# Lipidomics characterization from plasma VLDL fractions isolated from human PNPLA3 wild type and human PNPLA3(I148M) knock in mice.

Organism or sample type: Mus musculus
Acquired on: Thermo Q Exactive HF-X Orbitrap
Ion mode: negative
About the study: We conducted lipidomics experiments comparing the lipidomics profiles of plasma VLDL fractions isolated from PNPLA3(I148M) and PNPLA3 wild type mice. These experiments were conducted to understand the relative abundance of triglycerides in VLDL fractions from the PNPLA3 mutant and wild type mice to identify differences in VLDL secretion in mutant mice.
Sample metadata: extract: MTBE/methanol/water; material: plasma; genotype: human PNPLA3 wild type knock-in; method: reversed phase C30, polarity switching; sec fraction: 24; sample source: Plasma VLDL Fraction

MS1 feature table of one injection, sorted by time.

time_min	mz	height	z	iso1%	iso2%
13.52	262.9896	8.4e4	-	-	-
13.53	708.5466	1.2e5	-	-	-
13.53	288.9362	7.1e4	-	-	-
13.53	827.5658	6.6e4	-	-	-
13.53	458.8946	6.1e4	-	-	-
13.55	777.5411	1.1e5	-	-	-
13.55	228.9052	6.1e4	-	-	-
13.56	658.8199	1.1e5	-	-	-
13.56	540.9238	6.8e4	-	-	-
13.58	249.1164	9.2e4	-	-	-
13.58	245.9889	6.4e4	-	-	-
13.59	232.9319	9.3e4	-	-	-
13.62	748.5300	2.4e5	1	56	-
13.63	248.8271	1.0e5	-	-	-
13.63	840.9467	7.5e4	-	-	-
13.63	467.9484	6.9e4	-	-	-
13.63	344.0909	6.1e4	-	-	-
13.65	384.9482	1.2e5	-	-	-
13.65	339.9045	8.0e4	-	-	-
13.65	203.0600	6.4e4	-	-	-
13.65	878.5921	6.2e4	-	-	-
13.66	248.7300	1.3e5	-	-	-
13.66	403.0931	7.3e4	-	-	-
13.66	602.8540	6.8e4	-	-	-
13.68	346.9973	8.6e4	-	-	-
13.68	582.8816	6.7e4	-	-	-
13.69	304.9144	7.9e4	-	-	-
13.71	294.9538	9.6e4	-	-	-
13.71	325.1844	7.0e4	-	-	-
13.71	301.5254	6.5e4	-	-	-
13.72	839.6011	1.2e5	-	-	-
13.72	719.5871	7.1e4	-	-	-
13.74	248.9492	2.1e5	-	-	-
13.74	249.1197	9.1e4	-	-	-
13.74	285.9091	7.3e4	-	-	-
13.75	278.1109	7.8e4	-	-	-
13.77	212.9105	2.0e5	-	-	-
13.77	817.5812	2.0e5	1	33	-
13.77	353.9548	9.5e4	-	-	-
13.77	702.5086	8.2e4	-	-	-
13.77	315.0820	7.9e4	-	-	-
13.77	855.5967	7.0e4	-	-	-
13.80	838.5981	2.3e5	-	-	-
13.80	825.6346	7.0e4	-	-	-
13.81	757.6478	1.8e5	1	45	-
13.81	756.9455	8.3e4	-	-	-
13.81	231.0484	6.9e4	-	-	-
13.83	887.5670	2.6e5	1	56	-
13.83	514.8938	9.8e4	-	-	-
13.84	249.9639	1.3e5	-	-	-
13.84	249.2139	7.6e4	-	-	-
13.87	378.9187	1.8e5	-	-	-
13.87	840.9456	7.3e4	-	-	-
13.87	288.9364	5.8e4	-	-	-
13.92	357.1529	5.9e4	-	-	-
13.92	522.9112	5.8e4	-	-	-
13.92	301.5261	5.8e4	-	-	-
13.93	562.8744	9.7e4	-	-	-
13.95	296.9819	2.1e5	-	-	-
13.95	235.9192	8.7e4	-	-	-
13.95	904.6088	7.8e4	-	-	-
13.96	624.8592	1.1e5	-	-	-
13.96	508.8934	6.6e4	-	-	-
13.98	947.5847	1.3e5	-	-	-
13.98	658.8200	8.1e4	-	-	-
13.98	353.9544	6.5e4	-	-	-
13.99	756.9463	7.9e4	-	-	-
13.99	642.8072	7.6e4	-	-	-
13.99	362.9413	7.0e4	-	-	-
14.01	788.5827	1.3e5	-	-	-
14.01	413.0907	1.1e5	-	-	-
14.01	838.9487	1.0e5	-	-	-
14.01	602.8540	8.6e4	-	-	-
14.01	339.9045	7.0e4	-	-	-
14.01	315.1034	6.4e4	-	-	-
14.02	946.5810	2.2e5	-	-	-
14.02	303.9138	1.1e5	-	-	-
14.02	689.5858	7.6e4	-	-	-
14.02	227.0280	7.3e4	-	-	-
14.02	576.8827	6.0e4	-	-	-
14.04	414.1248	1.2e5	-	-	-
14.04	855.5970	9.1e4	-	-	-
14.04	846.5494	8.6e4	-	-	-
14.04	724.5295	7.7e4	-	-	-
14.04	304.9143	7.5e4	-	-	-
14.04	342.0533	7.4e4	-	-	-
14.05	560.8764	1.9e5	-	-	-
14.07	455.4114	1.0e5	-	-	-
14.07	301.1150	8.0e4	-	-	-
14.07	666.5105	7.7e4	-	-	-
14.07	556.8717	7.1e4	-	-	-
14.07	384.0836	6.8e4	-	-	-
14.07	621.8673	6.2e4	-	-	-
14.08	355.0873	1.5e5	-	-	-
14.10	337.9064	1.7e5	-	-	-
14.10	458.8948	1.0e5	-	-	-
14.10	844.9485	9.6e4	-	-	-
14.10	247.7947	9.5e4	-	-	-
14.10	245.9889	8.8e4	-	-	-
14.10	772.9591	6.8e4	-	-	-
